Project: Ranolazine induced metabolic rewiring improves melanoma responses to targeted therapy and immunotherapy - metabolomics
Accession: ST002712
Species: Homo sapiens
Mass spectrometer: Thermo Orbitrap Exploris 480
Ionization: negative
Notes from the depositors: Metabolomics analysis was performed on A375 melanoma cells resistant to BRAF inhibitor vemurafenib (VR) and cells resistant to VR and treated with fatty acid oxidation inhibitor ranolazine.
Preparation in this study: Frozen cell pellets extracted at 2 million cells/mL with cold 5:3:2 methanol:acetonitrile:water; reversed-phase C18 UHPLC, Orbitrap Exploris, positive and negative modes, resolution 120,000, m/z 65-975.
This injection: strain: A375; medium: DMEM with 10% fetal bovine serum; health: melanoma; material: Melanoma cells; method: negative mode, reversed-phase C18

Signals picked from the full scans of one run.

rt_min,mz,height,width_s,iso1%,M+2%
0.70,788.972,1.6e5,3,-,-
0.70,774.995,1.5e5,3,-,-
0.70,282.057,1.4e5,1,-,-
0.70,77.892,1.4e5,2,-,-
0.71,344.979,4.4e5,5,-,-
0.71,865.029,4.0e5,3,-,-
0.71,769.010,3.4e5,4,-,-
0.71,121.030,2.8e5,24,-,-
0.71,799.000,2.8e5,3,-,-
0.71,782.942,2.7e5,5,-,-
0.71,692.973,2.5e5,3,-,-
0.71,784.030,2.4e5,3,-,-
0.71,864.946,2.2e5,3,-,-
0.71,960.965,2.0e5,4,-,-
0.71,446.063,1.6e5,2,-,-
0.71,462.938,1.5e5,2,-,-
0.71,828.992,1.1e5,2,-,-
0.71,877.010,1.1e5,4,-,-
0.71,142.975,2.2e5,8,-,-
0.71,119.035,2.0e5,6,-,-
0.72,620.023,7.2e5,4,35,-
0.72,389.031,5.5e5,6,-,-
0.72,130.944,4.2e5,3,-,-
0.72,798.045,3.0e5,3,-,-
0.72,855.000,2.8e5,4,-,-
0.72,947.032,2.5e5,2,-,-
0.72,168.067,2.2e5,2,-,-
0.72,851.011,2.1e5,3,-,-
0.72,878.960,2.0e5,6,-,-
0.72,961.047,1.8e5,3,-,-
0.72,778.012,1.7e5,2,-,-
0.72,553.993,1.7e5,6,-,-
0.72,823.986,1.6e5,1,-,-
0.72,87.045,1.5e5,6,-,-
0.72,544.941,1.4e5,4,-,-
0.72,171.048,1.4e5,2,-,-
0.72,130.051,1.2e5,4,-,-
0.72,783.026,7.4e5,4,-,-
0.72,246.075,5.0e5,3,-,-
0.72,702.027,4.7e5,5,37,-
